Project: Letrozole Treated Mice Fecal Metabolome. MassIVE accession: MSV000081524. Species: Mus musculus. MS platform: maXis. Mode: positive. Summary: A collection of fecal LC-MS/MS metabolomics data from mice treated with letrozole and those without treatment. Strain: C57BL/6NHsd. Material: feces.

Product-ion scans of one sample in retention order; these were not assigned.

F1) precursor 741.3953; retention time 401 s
m/z | relative abundance
337.103 | 999
337.160 | 30
338.103 | 173
339.102 | 63
425.264 | 21
427.281 | 120

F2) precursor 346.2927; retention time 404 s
m/z | relative abundance
81.065 | 209
91.049 | 340
93.066 | 392
95.081 | 999
105.065 | 315
107.081 | 406
109.097 | 741
119.080 | 166
121.097 | 664
123.113 | 221
125.094 | 189
131.082 | 187
133.097 | 214
135.113 | 313
145.098 | 151
147.114 | 260
161.128 | 243
173.115 | 262

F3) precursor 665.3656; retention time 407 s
m/z | relative abundance
155.005 | 34
337.102 | 310
338.105 | 28
349.238 | 39
351.249 | 999
352.251 | 148
353.078 | 23
353.260 | 45

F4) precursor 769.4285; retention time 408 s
m/z | relative abundance
189.105 | 25
232.001 | 21
330.249 | 22
337.100 | 58
365.135 | 999
366.137 | 211
367.137 | 34
427.281 | 103
484.308 | 21
525.320 | 22
582.817 | 21
678.427 | 23

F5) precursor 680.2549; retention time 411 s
m/z | relative abundance
279.229 | 41
337.102 | 505
338.105 | 91
339.105 | 24
365.134 | 999
366.137 | 196
367.144 | 22

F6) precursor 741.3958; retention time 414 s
m/z | relative abundance
337.102 | 999
338.106 | 174
339.108 | 26
427.280 | 126
428.282 | 36

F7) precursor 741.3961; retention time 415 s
m/z | relative abundance
337.102 | 999
338.105 | 166
339.104 | 29
427.280 | 123
428.283 | 26

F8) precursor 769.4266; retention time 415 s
m/z | relative abundance
363.242 | 25
365.134 | 999
365.236 | 23
366.138 | 227
367.140 | 27
427.283 | 118
428.282 | 35
445.291 | 26

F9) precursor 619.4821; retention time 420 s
m/z | relative abundance
175.143 | 29
277.213 | 26
284.297 | 31
303.215 | 76
305.214 | 43
319.233 | 38
321.238 | 999
322.236 | 196
323.228 | 62
337.104 | 46
339.236 | 150
340.242 | 53
341.242 | 33
355.216 | 32
357.247 | 744
358.247 | 193
359.243 | 141
617.417 | 28

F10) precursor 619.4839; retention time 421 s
m/z | relative abundance
102.065 | 81
131.065 | 125
180.104 | 69
246.983 | 67
293.211 | 66
321.235 | 882
322.140 | 78
322.243 | 331
337.099 | 334
339.234 | 204
341.291 | 70
357.247 | 999
358.250 | 254
359.251 | 96
545.386 | 72
602.382 | 90
617.404 | 104
619.476 | 210

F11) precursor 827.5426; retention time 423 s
m/z | relative abundance
425.264 | 999
426.267 | 273
427.278 | 135
428.282 | 27
443.273 | 50

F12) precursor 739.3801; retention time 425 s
m/z | relative abundance
337.102 | 999
338.108 | 155
355.261 | 20
365.139 | 28
425.263 | 102
426.260 | 22

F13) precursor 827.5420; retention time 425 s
m/z | relative abundance
81.065 | 33
120.079 | 52
277.096 | 31
365.134 | 39
392.950 | 33
423.256 | 37
425.221 | 41
425.264 | 999
426.267 | 289
427.224 | 32
427.275 | 116
427.305 | 71
428.278 | 99
429.285 | 37
435.175 | 41
443.272 | 73
444.274 | 34
759.899 | 38

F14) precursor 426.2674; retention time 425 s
m/z | relative abundance
81.061 | 131
93.066 | 109
105.064 | 124
111.076 | 157
126.052 | 109
147.112 | 118
148.117 | 183
149.128 | 170
151.076 | 135
152.114 | 137
163.975 | 109
175.099 | 120
257.081 | 111
343.086 | 110
365.142 | 129
389.279 | 145
411.203 | 113
426.264 | 999

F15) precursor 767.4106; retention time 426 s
m/z | relative abundance
103.056 | 92
165.100 | 90
215.175 | 95
324.145 | 106
324.857 | 123
337.106 | 814
338.105 | 293
346.688 | 93
365.135 | 999
366.145 | 225
427.277 | 128
453.297 | 907
454.299 | 336
455.286 | 95
499.338 | 91
543.143 | 93
652.266 | 143
678.960 | 92

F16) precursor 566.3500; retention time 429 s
m/z | relative abundance
109.100 | 209
111.040 | 98
136.112 | 109
146.056 | 999
147.060 | 290
174.049 | 135
176.980 | 100
192.061 | 205
215.176 | 174
235.168 | 140
243.206 | 168
251.123 | 194
277.052 | 99
292.087 | 108
327.108 | 111
337.104 | 404
339.268 | 128
347.189 | 107

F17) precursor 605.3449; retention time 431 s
m/z | relative abundance
105.072 | 56
123.113 | 56
131.066 | 53
169.106 | 61
227.128 | 67
255.050 | 74
281.218 | 64
291.225 | 115
292.219 | 60
306.174 | 54
321.231 | 64
337.102 | 999
338.108 | 263
344.107 | 58
350.232 | 56
363.221 | 65
479.257 | 61
539.251 | 53

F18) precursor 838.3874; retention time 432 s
m/z | relative abundance
142.935 | 42
195.046 | 37
277.127 | 47
381.319 | 35
431.313 | 47
459.158 | 51
469.336 | 43
487.822 | 38
524.283 | 38
539.268 | 78
541.340 | 56
547.312 | 36
703.434 | 35
734.112 | 37
805.373 | 40
832.833 | 36
834.475 | 56
838.386 | 999

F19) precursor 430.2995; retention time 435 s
m/z | relative abundance
112.994 | 392
149.092 | 197
155.015 | 137
159.110 | 143
173.129 | 173
174.098 | 136
203.111 | 223
203.140 | 134
215.175 | 137
226.035 | 158
230.114 | 165
237.157 | 132
259.105 | 132
289.214 | 134
300.203 | 176
337.196 | 141
428.279 | 171
430.303 | 999

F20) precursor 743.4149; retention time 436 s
m/z | relative abundance
261.218 | 117
273.187 | 57
301.133 | 83
337.103 | 999
338.106 | 289
365.130 | 144
403.843 | 63
417.902 | 61
428.240 | 66
431.305 | 64
447.301 | 58
478.250 | 56
515.326 | 67
567.055 | 60
579.303 | 61
666.401 | 62
740.434 | 83
741.269 | 58

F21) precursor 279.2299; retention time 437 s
m/z | relative abundance
79.012 | 113
97.095 | 83
105.066 | 90
118.917 | 76
128.057 | 100
149.019 | 999
150.026 | 195
151.004 | 55
154.943 | 68
177.002 | 66
192.030 | 55
196.982 | 72
197.014 | 97
202.100 | 97
203.093 | 51
219.102 | 91
236.982 | 76

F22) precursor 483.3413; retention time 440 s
m/z | relative abundance
98.978 | 110
125.082 | 71
145.101 | 69
147.073 | 59
149.093 | 83
151.069 | 136
155.011 | 77
183.108 | 67
242.195 | 72
249.163 | 64
279.221 | 73
317.176 | 91
337.107 | 94
341.299 | 174
342.309 | 72
397.276 | 63
465.338 | 76
483.342 | 999

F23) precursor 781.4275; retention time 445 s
m/z | relative abundance
337.102 | 393
338.111 | 64
467.310 | 999
468.314 | 186
469.324 | 25

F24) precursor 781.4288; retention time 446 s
m/z | relative abundance
337.102 | 360
338.107 | 81
455.331 | 29
467.311 | 999
468.313 | 327
469.314 | 70

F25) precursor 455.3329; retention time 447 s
m/z | relative abundance
81.065 | 28
95.082 | 26
107.083 | 27
115.033 | 257
123.115 | 27
125.038 | 26
145.044 | 28
149.129 | 29
155.008 | 41
189.159 | 37
205.123 | 26
213.140 | 36
229.008 | 25
301.104 | 26
304.190 | 30
336.196 | 30
430.737 | 36
455.334 | 999

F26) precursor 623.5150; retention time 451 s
m/z | relative abundance
117.088 | 24
305.227 | 31
309.171 | 24
321.241 | 42
323.252 | 999
324.256 | 196
325.258 | 40
337.101 | 55
338.100 | 23
341.251 | 152
342.257 | 39
343.237 | 21
359.261 | 224
360.266 | 70
361.266 | 38
623.508 | 75

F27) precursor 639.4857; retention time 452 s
m/z | relative abundance
149.058 | 37
165.086 | 28
205.119 | 33
321.217 | 54
323.241 | 38
325.300 | 35
337.103 | 999
338.107 | 182
339.219 | 212
340.226 | 41
357.229 | 418
358.237 | 82
359.260 | 97
375.239 | 206
376.240 | 54
636.394 | 28
637.365 | 78
639.480 | 103

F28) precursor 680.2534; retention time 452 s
m/z | relative abundance
337.102 | 475
338.108 | 126
365.134 | 999
366.138 | 245
367.139 | 29

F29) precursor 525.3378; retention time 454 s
m/z | relative abundance
95.090 | 94
99.030 | 95
107.079 | 78
155.006 | 139
164.916 | 86
165.081 | 85
167.063 | 98
171.078 | 85
184.072 | 260
229.035 | 98
275.215 | 91
276.193 | 95
317.213 | 83
330.219 | 84
337.104 | 243
338.109 | 100
375.078 | 91
525.337 | 999

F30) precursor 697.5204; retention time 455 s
m/z | relative abundance
131.065 | 14
157.081 | 11
164.914 | 15
203.765 | 13
223.142 | 12
317.093 | 14
318.838 | 11
337.100 | 61
353.099 | 14
371.303 | 15
381.111 | 20
381.201 | 11
428.354 | 11
455.327 | 16
594.989 | 11
693.952 | 14
695.484 | 11
697.520 | 999

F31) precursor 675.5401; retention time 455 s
m/z | relative abundance
109.096 | 25
137.129 | 24
149.056 | 53
163.074 | 62
173.114 | 31
179.136 | 28
223.165 | 25
243.095 | 29
243.210 | 28
261.221 | 39
279.230 | 334
280.232 | 82
297.241 | 65
311.255 | 37
337.104 | 326
338.107 | 28
343.151 | 34
365.134 | 999

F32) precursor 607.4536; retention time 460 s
m/z | relative abundance
149.063 | 37
210.086 | 38
241.052 | 36
267.152 | 37
291.148 | 42
293.139 | 49
293.211 | 65
295.150 | 84
313.164 | 39
337.101 | 318
337.234 | 264
338.103 | 120
338.235 | 118
353.688 | 39
355.226 | 144
357.219 | 47
365.139 | 43
607.455 | 999

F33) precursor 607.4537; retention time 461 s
m/z | relative abundance
132.047 | 61
149.053 | 68
219.203 | 68
292.225 | 61
293.206 | 182
309.162 | 70
337.103 | 423
337.231 | 442
338.104 | 108
338.237 | 93
355.235 | 274
356.233 | 75
357.228 | 136
365.134 | 94
432.769 | 62
484.748 | 68
489.265 | 102
607.456 | 999

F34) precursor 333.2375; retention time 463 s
m/z | relative abundance
55.086 | 21
105.029 | 632
105.058 | 35
106.035 | 161
112.078 | 20
133.032 | 22
149.056 | 999
150.059 | 60
151.063 | 26
215.134 | 27
240.261 | 32
331.204 | 34

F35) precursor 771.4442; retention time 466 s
m/z | relative abundance
104.052 | 40
164.100 | 29
175.136 | 34
178.132 | 32
253.186 | 32
313.107 | 32
337.103 | 999
338.109 | 166
369.899 | 31
387.292 | 30
407.222 | 30
430.255 | 30
457.326 | 186
458.333 | 32
473.257 | 33
501.156 | 30
508.247 | 37
582.422 | 32

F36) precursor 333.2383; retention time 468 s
m/z | relative abundance
77.035 | 22
105.029 | 647
105.058 | 30
106.033 | 70
149.056 | 999
150.060 | 126

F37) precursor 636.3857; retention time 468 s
m/z | relative abundance
103.036 | 20
107.082 | 20
136.076 | 20
142.932 | 22
150.099 | 22
293.138 | 26
333.234 | 63
334.238 | 20
337.102 | 999
337.201 | 24
337.322 | 21
338.107 | 179
339.105 | 29
634.403 | 117

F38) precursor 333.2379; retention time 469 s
m/z | relative abundance
105.029 | 999
106.031 | 48
149.056 | 864
149.122 | 21
150.059 | 107
160.114 | 21
190.958 | 31
331.237 | 26

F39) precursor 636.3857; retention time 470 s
m/z | relative abundance
101.057 | 31
117.088 | 32
151.107 | 34
159.098 | 33
180.057 | 31
319.253 | 64
337.104 | 999
338.104 | 181
365.138 | 69
366.136 | 33
401.251 | 37
457.331 | 31
489.225 | 31
519.328 | 41
541.255 | 30
590.357 | 42
600.010 | 30
634.396 | 109

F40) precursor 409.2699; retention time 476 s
m/z | relative abundance
79.089 | 106
109.095 | 84
112.995 | 999
113.021 | 73
113.076 | 75
169.024 | 296
173.096 | 71
187.131 | 92
198.132 | 83
215.119 | 81
229.095 | 70
239.056 | 66
280.196 | 66
310.304 | 71
331.160 | 71
348.233 | 66
351.061 | 91
382.162 | 74

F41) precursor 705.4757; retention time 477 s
m/z | relative abundance
117.089 | 90
157.116 | 65
163.069 | 53
175.130 | 85
191.091 | 77
233.169 | 146
279.227 | 81
297.237 | 229
298.240 | 44
333.262 | 52
349.246 | 48
357.274 | 166
359.285 | 40
365.134 | 999
366.138 | 143
389.306 | 46
564.502 | 53
703.486 | 41

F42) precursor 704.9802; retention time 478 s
m/z | relative abundance
157.122 | 66
163.071 | 54
175.129 | 60
186.122 | 66
191.094 | 75
233.177 | 95
279.225 | 228
297.239 | 331
315.252 | 118
333.264 | 159
337.100 | 130
347.169 | 59
355.254 | 68
357.280 | 395
358.277 | 87
365.134 | 999
366.136 | 151
389.267 | 56

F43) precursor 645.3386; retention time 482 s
m/z | relative abundance
149.055 | 73
331.223 | 485
332.225 | 98
333.230 | 27
335.253 | 309
336.263 | 28
337.103 | 999
338.105 | 186
339.106 | 28

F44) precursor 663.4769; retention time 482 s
m/z | relative abundance
233.174 | 33
292.130 | 23
307.837 | 23
313.196 | 30
335.258 | 38
337.102 | 755
337.228 | 61
338.107 | 250
339.109 | 23
348.284 | 184
349.227 | 91
349.287 | 29
364.002 | 23
365.125 | 46
483.241 | 24
516.366 | 24
661.430 | 25
663.478 | 999

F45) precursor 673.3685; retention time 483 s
m/z | relative abundance
97.061 | 26
149.056 | 32
163.070 | 200
213.126 | 33
235.170 | 26
251.042 | 65
273.195 | 26
331.225 | 73
332.225 | 35
337.103 | 140
346.247 | 26
347.202 | 37
348.282 | 66
349.153 | 28
365.133 | 999
366.141 | 171
555.348 | 36
671.386 | 39

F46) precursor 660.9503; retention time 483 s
m/z | relative abundance
117.086 | 54
135.111 | 88
137.101 | 35
277.160 | 40
277.215 | 48
295.219 | 38
317.196 | 60
327.249 | 170
328.248 | 39
335.261 | 81
337.102 | 999
338.108 | 110
348.284 | 240
349.263 | 35
349.299 | 46
601.411 | 36
659.437 | 65
660.960 | 36

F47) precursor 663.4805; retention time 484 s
m/z | relative abundance
117.086 | 50
205.126 | 49
265.194 | 52
335.252 | 54
337.104 | 999
338.105 | 258
348.284 | 185
349.198 | 49
349.232 | 112
349.297 | 70
353.081 | 49
353.161 | 61
365.134 | 56
547.381 | 47
661.369 | 53
661.451 | 114
661.500 | 94
663.478 | 851

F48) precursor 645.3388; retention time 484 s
m/z | relative abundance
149.057 | 89
331.222 | 362
332.226 | 64
335.255 | 175
337.102 | 999
338.103 | 127
365.140 | 27

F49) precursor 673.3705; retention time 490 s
m/z | relative abundance
133.082 | 29
163.072 | 166
164.916 | 29
165.129 | 46
165.922 | 29
269.013 | 29
331.224 | 127
332.229 | 57
333.202 | 30
337.107 | 42
356.781 | 33
365.135 | 999
365.271 | 37
366.133 | 172
367.143 | 29
396.975 | 29
481.271 | 28
657.399 | 30

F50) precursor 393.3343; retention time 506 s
m/z | relative abundance
82.940 | 57
93.063 | 54
95.046 | 70
123.039 | 999
124.045 | 144
137.056 | 102
138.065 | 102
138.088 | 60
149.019 | 62
151.076 | 62
163.062 | 66
205.190 | 63
221.119 | 82
241.030 | 65
267.077 | 62
321.104 | 55
343.265 | 62
359.252 | 56

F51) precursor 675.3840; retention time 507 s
m/z | relative abundance
163.070 | 35
333.236 | 28
337.101 | 248
365.135 | 999
366.140 | 126

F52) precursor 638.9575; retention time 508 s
m/z | relative abundance
117.084 | 85
157.098 | 61
175.135 | 55
233.173 | 96
261.220 | 54
291.225 | 59
311.187 | 61
323.131 | 54
325.210 | 81
326.213 | 68
337.101 | 999
338.107 | 249
340.242 | 56
500.380 | 65
635.437 | 60
636.471 | 77
637.410 | 113
637.450 | 53

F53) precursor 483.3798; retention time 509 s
m/z | relative abundance
147.077 | 45
165.062 | 43
165.088 | 82
221.044 | 47
222.154 | 47
248.097 | 57
261.167 | 45
299.063 | 83
303.211 | 41
311.267 | 43
321.276 | 95
337.103 | 151
338.111 | 40
453.372 | 42
467.328 | 48
481.330 | 107
481.358 | 166
483.381 | 999

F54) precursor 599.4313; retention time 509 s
m/z | relative abundance
136.118 | 44
140.064 | 56
159.095 | 62
303.218 | 126
304.211 | 43
319.191 | 225
320.204 | 57
321.225 | 574
322.227 | 106
323.224 | 54
337.204 | 999
338.209 | 196
339.235 | 294
340.232 | 108
355.214 | 351
356.214 | 53
357.243 | 159
359.253 | 54

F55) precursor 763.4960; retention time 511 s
m/z | relative abundance
164.922 | 102
165.108 | 100
175.125 | 85
233.171 | 116
255.112 | 77
280.237 | 71
295.221 | 75
337.102 | 209
446.233 | 78
449.294 | 99
550.406 | 68
577.396 | 70
666.441 | 68
709.900 | 75
727.458 | 71
761.481 | 135
761.552 | 73
763.496 | 999

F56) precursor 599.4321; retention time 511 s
m/z | relative abundance
152.005 | 89
159.098 | 127
164.915 | 105
211.036 | 125
235.201 | 92
279.227 | 310
280.238 | 132
297.240 | 129
303.212 | 400
319.195 | 287
321.226 | 798
322.227 | 97
337.207 | 999
338.206 | 468
339.237 | 437
355.215 | 165
357.250 | 173
359.248 | 108

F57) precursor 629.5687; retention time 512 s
m/z | relative abundance
97.097 | 50
121.098 | 47
123.114 | 51
125.092 | 60
135.114 | 95
149.129 | 100
153.124 | 50
157.119 | 48
163.143 | 74
177.160 | 65
191.176 | 71
241.212 | 49
247.239 | 586
248.241 | 153
265.250 | 824
266.252 | 115
297.276 | 999
298.278 | 179

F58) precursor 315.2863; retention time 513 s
m/z | relative abundance
83.045 | 107
93.064 | 177
95.046 | 83
97.060 | 127
105.030 | 999
106.030 | 119
107.080 | 168
109.093 | 79
112.078 | 136
121.096 | 264
122.097 | 68
123.109 | 70
133.066 | 68
135.113 | 107
137.055 | 66
149.056 | 692
216.036 | 68
265.259 | 65

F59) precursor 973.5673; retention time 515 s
m/z | relative abundance
153.088 | 28
253.210 | 23
335.142 | 25
337.101 | 999
337.266 | 228
338.106 | 170
338.269 | 22
339.150 | 26
486.341 | 21
515.719 | 27
534.581 | 43
621.487 | 23
638.308 | 63
659.282 | 393
660.291 | 189
678.307 | 24
679.298 | 21
971.640 | 31

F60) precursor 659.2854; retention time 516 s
m/z | relative abundance
137.139 | 86
139.108 | 75
200.067 | 69
225.109 | 69
275.153 | 80
282.862 | 74
295.220 | 65
309.177 | 67
334.207 | 67
337.102 | 112
337.133 | 87
350.218 | 64
355.248 | 73
391.168 | 84
393.092 | 116
455.246 | 115
583.281 | 67
659.286 | 999

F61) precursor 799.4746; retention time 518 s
m/z | relative abundance
155.105 | 20
306.273 | 23
325.203 | 23
337.100 | 227
338.105 | 43
483.377 | 22
485.359 | 999
486.363 | 271
488.368 | 23

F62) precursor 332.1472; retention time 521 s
m/z | relative abundance
95.081 | 63
105.030 | 690
106.033 | 72
107.080 | 31
109.095 | 45
110.102 | 28
121.098 | 23
123.112 | 78
137.130 | 24
141.100 | 23
147.114 | 53
149.056 | 999
150.060 | 122
151.055 | 33
178.031 | 27
235.239 | 22
245.226 | 28
254.252 | 30

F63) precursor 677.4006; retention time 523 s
m/z | relative abundance
335.254 | 123
336.254 | 41
337.102 | 204
338.106 | 34
363.248 | 50
365.134 | 999
366.138 | 194

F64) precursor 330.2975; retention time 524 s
m/z | relative abundance
79.048 | 51
81.066 | 40
96.085 | 46
105.030 | 617
105.073 | 59
107.082 | 114
109.096 | 261
123.113 | 173
133.100 | 57
141.123 | 197
142.127 | 47
147.114 | 65
149.057 | 999
183.168 | 47
188.123 | 39
245.220 | 39
245.244 | 50
263.234 | 51

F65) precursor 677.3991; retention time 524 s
m/z | relative abundance
335.253 | 106
336.259 | 22
337.102 | 399
338.104 | 69
363.249 | 53
365.134 | 999
366.137 | 164

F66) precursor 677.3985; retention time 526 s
m/z | relative abundance
337.102 | 365
338.103 | 50
365.133 | 999
366.137 | 148
367.136 | 24

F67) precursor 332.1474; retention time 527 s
m/z | relative abundance
95.077 | 35
105.030 | 702
106.034 | 31
123.111 | 26
149.057 | 999
149.105 | 27
150.057 | 110
215.019 | 23
236.250 | 23

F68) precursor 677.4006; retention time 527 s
m/z | relative abundance
335.257 | 25
337.102 | 425
338.105 | 76
365.134 | 999
366.136 | 150

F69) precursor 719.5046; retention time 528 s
m/z | relative abundance
117.088 | 163
133.083 | 153
144.069 | 96
157.117 | 189
175.129 | 152
179.113 | 100
186.119 | 268
195.122 | 126
210.116 | 116
233.170 | 353
249.170 | 153
250.181 | 102
291.211 | 152
337.103 | 999
338.109 | 99
365.126 | 152
382.274 | 108
407.228 | 109

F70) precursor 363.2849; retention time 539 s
m/z | relative abundance
92.046 | 71
105.029 | 999
106.033 | 509
146.104 | 53
163.071 | 302
164.073 | 197
219.022 | 90
264.141 | 77
282.147 | 63
346.233 | 54

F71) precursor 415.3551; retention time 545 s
m/z | relative abundance
91.047 | 20
111.054 | 30
121.061 | 20
123.077 | 37
151.071 | 999
152.074 | 108
163.107 | 45
165.085 | 58
177.090 | 62
190.094 | 33
191.104 | 368
192.109 | 56
205.120 | 66

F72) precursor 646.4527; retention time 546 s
m/z | relative abundance
101.091 | 61
117.086 | 61
133.082 | 68
157.117 | 64
166.104 | 63
175.128 | 262
216.121 | 68
224.165 | 63
233.171 | 214
249.169 | 91
279.230 | 67
319.197 | 56
337.104 | 999
341.206 | 56
491.321 | 56
505.335 | 99
509.296 | 78
643.453 | 126

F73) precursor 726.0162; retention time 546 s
m/z | relative abundance
117.089 | 641
157.118 | 458
175.130 | 818
176.131 | 254
186.120 | 176
195.145 | 261
215.156 | 194
233.172 | 999
291.216 | 169
292.212 | 185
327.216 | 192
337.107 | 205
365.135 | 481
389.244 | 233
407.299 | 233
447.287 | 447
505.330 | 275
563.377 | 224

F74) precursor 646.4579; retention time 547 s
m/z | relative abundance
115.071 | 80
117.088 | 152
144.077 | 52
149.057 | 167
157.119 | 75
175.126 | 125
215.161 | 55
233.172 | 245
235.181 | 43
262.195 | 45
313.264 | 77
337.103 | 999
365.150 | 53
389.241 | 66
447.291 | 44
491.313 | 48
563.383 | 41
640.958 | 48
